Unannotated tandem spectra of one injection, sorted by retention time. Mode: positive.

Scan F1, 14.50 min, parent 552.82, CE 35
mz	541.98	460.76	324.41	533.88	490.24	519.97	537.68	481.28	457.22	325.36	505.04	437.10	543.97	472.84	529.66	538.54	422.34	211.26	468.12	396.31	510.95	487.43	364.35	360.21	326.37	251.28	405.50	448.41	495.11	377.62	425.81	504.10	390.55	334.25	439.39	535.46
INTENSITY	100	90	86	82	76	65	58	56	56	52	49	47	46	46	44	37	37	36	35	35	34	32	32	32	31	29	27	27	26	26	25	25	24	23	22	22

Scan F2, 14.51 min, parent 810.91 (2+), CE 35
mz	736.61	680.02	788.14	1164.53	666.06	1165.61	722.45	1065.43	793.22	723.09	737.54	1221.52	793.91	994.47	1222.59	681.01	1066.50	727.77	801.76
INTENSITY	100	50	20	16	16	10	10	7	7	6	6	5	5	5	4	4	4	4	3

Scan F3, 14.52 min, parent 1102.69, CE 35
mz	666.33	665.29	1044.44	1084.58	648.46	485.33	647.43	486.28	892.37	893.35	607.32	608.28	971.51	599.35	504.30	487.31	339.31	1074.42	989.47	633.33	835.47	745.69	514.65	730.26	746.35	637.52	620.42
INTENSITY	100	93	44	43	27	21	18	14	12	11	10	8	8	7	7	7	7	6	5	5	4	4	4	3	3	3	3

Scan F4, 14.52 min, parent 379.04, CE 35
mz	311.02	310.00
INTENSITY	100	30

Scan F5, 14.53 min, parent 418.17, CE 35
mz	238.09	400.22	148.09	286.17	268.10
INTENSITY	100	13	8	6	4

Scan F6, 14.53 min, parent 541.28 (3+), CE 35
mz	736.88	491.69	509.92	525.71	498.20	680.26	482.29
INTENSITY	100	12	8	6	4	4	3

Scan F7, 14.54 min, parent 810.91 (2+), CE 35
mz	736.59	680.08	1164.57	666.06	737.42	787.86	1065.49	1221.61	1165.47	722.45	788.65	680.96	793.23	794.16	723.26	994.45	727.65	308.27	456.27
INTENSITY	100	54	21	19	14	13	11	9	9	9	9	7	6	5	4	4	4	3	3

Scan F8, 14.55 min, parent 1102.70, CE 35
mz	666.24	665.30	1084.68	1044.48	648.36	486.37	647.22	485.41	608.31	892.33	971.56	607.31	504.19	487.24	514.27	893.38	339.24	989.42	746.32	391.90
INTENSITY	100	69	43	26	24	19	15	13	9	9	6	6	6	5	5	5	5	5	4	3

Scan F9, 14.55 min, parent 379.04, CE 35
mz	311.00	310.00
INTENSITY	100	30

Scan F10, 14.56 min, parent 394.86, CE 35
mz	377.49	261.06	311.95	227.06	350.10	371.80	262.13	231.13	232.74	372.53	385.30	367.43	349.49	376.58	263.06	313.08	386.08	243.32	292.84	321.21	134.12	229.41	360.29	326.13	308.49	166.27	316.36	327.41	247.21	193.08	324.15	382.87	204.49	240.11	152.00	305.21
INTENSITY	100	53	53	50	43	41	37	35	35	32	30	30	27	25	24	23	22	19	19	18	18	18	17	15	15	15	14	14	13	12	11	11	9	9	8	8

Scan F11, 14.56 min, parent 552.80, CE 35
mz	541.91	325.39	324.31	503.76	527.82	439.31	425.69	510.68	457.17	526.51	533.88	481.46	522.96	409.24	485.27	529.62	538.64	473.73	495.46	506.57	185.12	468.19	211.33	426.36	460.11	543.07	524.10	489.04	315.45	504.79	489.99	537.87	379.37	326.30	520.30	467.29
INTENSITY	100	93	92	70	55	52	45	45	37	37	34	34	32	29	28	27	23	23	22	22	21	20	18	17	16	16	14	14	14	14	13	13	13	12	11	11

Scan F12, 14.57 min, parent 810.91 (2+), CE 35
mz	736.38	737.02	680.08	1164.59	788.14	722.67	1165.59	1221.54	665.85	1065.41	793.26	666.71	680.97	728.21	1222.59	793.90	801.79	994.43	1066.51	438.99	727.33	789.01	1166.68
INTENSITY	100	78	74	26	25	17	15	12	11	11	11	9	9	8	7	5	5	5	5	4	3	3	3

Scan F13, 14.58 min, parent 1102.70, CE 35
mz	666.31	665.27	1084.72	648.38	485.28	1044.57	647.36	486.32	892.42	1083.75	971.48	607.31	487.37	1043.58	608.44	339.07	746.49	340.31	891.40	504.34	357.30	632.27	893.24	970.41	598.41	391.26	514.18	988.93	989.61
INTENSITY	100	97	35	27	26	23	22	19	18	16	8	8	7	7	7	6	6	5	5	5	4	4	4	4	4	3	3	3	3

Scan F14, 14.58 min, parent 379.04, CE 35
mz	310.98	309.99
INTENSITY	100	30

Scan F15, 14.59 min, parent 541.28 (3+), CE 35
mz	736.90	491.57	510.01	498.00	680.31	526.04
INTENSITY	100	16	7	5	3	3

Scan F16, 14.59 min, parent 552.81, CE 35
mz	457.03	541.57	324.33	451.31	473.88	533.37	481.23	526.55	518.31	495.29	466.22	240.09	543.59	542.53	520.12	527.91	407.28	529.41	325.27	326.28	438.72	518.92	416.80	496.30	535.41	487.15	425.77	538.21	437.31	482.61	534.15	468.11	490.87	243.17	453.81	441.65
INTENSITY	100	81	66	63	54	53	52	41	38	36	36	36	35	34	33	31	27	23	21	21	21	20	20	19	19	19	19	18	18	18	18	17	14	14	14	13

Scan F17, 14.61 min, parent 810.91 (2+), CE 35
mz	736.58	680.18	788.07	1164.54	737.45	1165.52	665.92	1065.49	1221.54	722.37	727.94	723.02	793.21	666.52	801.85	1222.63	994.46	793.89	1066.51
INTENSITY	100	56	21	15	12	10	8	7	7	7	6	6	5	5	5	4	3	3	3

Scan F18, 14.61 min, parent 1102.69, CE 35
mz	665.29	666.42	1084.60	647.32	648.39	1044.41	1083.68	485.33	486.37	892.36	893.37	608.32	1043.31	971.51	598.44	607.23	970.53	487.34	745.51	339.21	834.37	989.47	1074.52	891.33	504.39
INTENSITY	100	77	30	27	24	19	18	16	16	12	9	7	7	6	6	5	5	4	4	4	4	4	4	4	4

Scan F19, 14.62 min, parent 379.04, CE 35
mz	311.01	310.07
INTENSITY	100	29

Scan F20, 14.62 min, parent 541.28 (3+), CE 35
mz	736.81	491.58	737.53	509.98	525.71	680.28
INTENSITY	100	13	10	8	7	4

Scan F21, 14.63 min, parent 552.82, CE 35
mz	451.32	460.93	481.48	541.36	533.53	467.99	527.87	473.68	537.97	439.16	457.07	529.42	325.29	492.46	537.21	538.58	324.27	426.16	504.59	542.12	431.62	526.26	495.77	443.56	390.28	454.05	362.16	421.12	354.40	415.31	499.31	543.43	307.01	519.82	524.40	435.71
INTENSITY	100	98	82	73	73	68	62	60	50	50	48	48	46	43	43	40	39	35	35	30	26	26	25	24	24	24	24	23	22	22	21	21	20	20	19	18

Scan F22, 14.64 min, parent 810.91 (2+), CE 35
mz	736.59	679.84	788.11	680.48	1164.53	666.06	722.40	737.44	793.37	1221.58	1165.57	1065.50	723.09	727.69	994.39	1222.56	801.63	1066.48
INTENSITY	100	36	22	21	17	15	12	11	9	7	7	7	6	5	4	4	4	3

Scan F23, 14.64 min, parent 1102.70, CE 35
mz	665.29	666.27	1084.61	647.36	1044.49	648.35	485.33	486.30	608.33	1083.70	339.33	892.49	607.36	1043.34	971.46	891.51	893.53	487.36	835.34	1074.52	633.43	746.48	340.31	504.30	989.74	632.25	391.46	372.33
INTENSITY	100	89	57	36	28	26	26	25	14	13	12	12	10	9	7	5	5	5	4	4	4	4	4	3	3	3	3	3

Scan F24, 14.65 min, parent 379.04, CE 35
mz	311.00	310.00
INTENSITY	100	33

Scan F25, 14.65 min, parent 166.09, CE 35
mz	120.07	149.05
INTENSITY	100	5

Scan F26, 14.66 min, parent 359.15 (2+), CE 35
mz	336.33	536.23	165.05	350.58	492.31	537.31
INTENSITY	100	22	14	8	7	5

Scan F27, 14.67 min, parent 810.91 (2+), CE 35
mz	736.38	737.01	679.78	680.49	788.31	666.09	1164.52	722.59	1165.54	793.20	1221.66	1065.49	1066.44	994.60	801.66	728.19	1222.64	794.00	727.52	538.16	308.23	667.05	723.54
INTENSITY	100	88	52	41	31	29	28	22	14	12	12	11	9	8	6	6	6	6	5	5	4	4	3

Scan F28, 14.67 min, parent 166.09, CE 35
mz	120.06	148.97
INTENSITY	100	5

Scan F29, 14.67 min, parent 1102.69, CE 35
mz	665.30	666.36	1084.62	647.33	648.33	1044.54	485.33	486.28	608.29	892.48	893.38	607.22	1043.82	339.29	971.55	1083.53	970.48	989.45	891.49	504.53	391.22	340.18	746.43	487.21	875.28	356.93	860.00	536.26
INTENSITY	100	98	50	31	29	26	21	20	10	10	10	10	8	6	6	6	5	5	5	5	5	4	4	4	4	4	3	3

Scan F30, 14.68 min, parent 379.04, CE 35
mz	311.01	309.99
INTENSITY	100	32

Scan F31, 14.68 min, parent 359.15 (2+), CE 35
mz	336.35	536.13	165.11	350.58	492.27	537.24
INTENSITY	100	25	14	9	6	6

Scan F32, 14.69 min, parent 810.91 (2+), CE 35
mz	736.57	680.05	1164.54	787.85	1221.65	737.46	665.82	1165.48	788.46	723.08	1065.46	680.94	793.37	722.39	666.54	994.51	801.79	1066.49	727.63
INTENSITY	100	46	16	11	9	9	8	8	8	7	7	6	6	6	6	5	4	4	4

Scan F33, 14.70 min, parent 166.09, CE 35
mz	120.02	149.10
INTENSITY	100	4

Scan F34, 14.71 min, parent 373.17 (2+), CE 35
mz	350.31	564.19	165.16	520.31	364.58	565.25
INTENSITY	100	26	14	7	7	6

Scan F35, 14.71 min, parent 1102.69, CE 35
mz	665.32	666.31	647.30	1084.55	485.32	648.38	1083.55	486.32	1044.44	892.43	607.32	1043.49	891.41	504.32	970.41	339.24	608.35	893.55	971.50	989.42	1074.52	598.34	357.20	487.36	834.48	514.35	745.24	988.45
INTENSITY	100	62	32	29	20	18	18	14	14	13	12	9	8	7	6	6	6	5	5	5	5	5	4	4	4	4	4	3

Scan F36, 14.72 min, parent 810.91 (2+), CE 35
mz	736.37	737.02	679.86	680.52	1164.59	722.65	787.97	788.58	1165.60	1065.52	793.59	665.84	1221.56	666.54	1222.61	727.65	994.41	1066.51	801.74	308.24	792.88	1166.67	995.53
INTENSITY	100	74	47	34	26	21	20	14	14	12	12	12	10	8	8	7	6	5	5	5	5	3	3

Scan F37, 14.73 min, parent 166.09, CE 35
mz	120.07	149.14
INTENSITY	100	5

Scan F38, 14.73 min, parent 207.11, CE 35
mz	151.14	133.09	145.13	89.05	189.23	147.07	166.04
INTENSITY	100	55	32	25	5	4	4

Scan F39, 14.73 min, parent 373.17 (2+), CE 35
mz	350.37	564.22	165.08	364.62	520.32	565.30
INTENSITY	100	24	13	7	7	4

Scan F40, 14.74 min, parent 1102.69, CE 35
mz	665.33	666.33	1084.71	648.34	647.34	1044.47	1083.91	485.37	486.37	1043.48	608.34	607.26	339.18	892.45	971.56	893.34	989.47	891.61	746.24	1074.38	598.45	834.61	970.48	504.30	514.27	536.35	874.38	372.09	487.36	391.24	619.51	340.04	857.49	537.47
INTENSITY	100	92	31	28	26	22	21	21	17	15	12	11	11	9	7	7	7	7	6	6	5	4	4	4	4	4	4	4	3	3	3	3	3	3

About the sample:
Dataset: Comparison of leaf metabolites among spinach varieties 2
Repository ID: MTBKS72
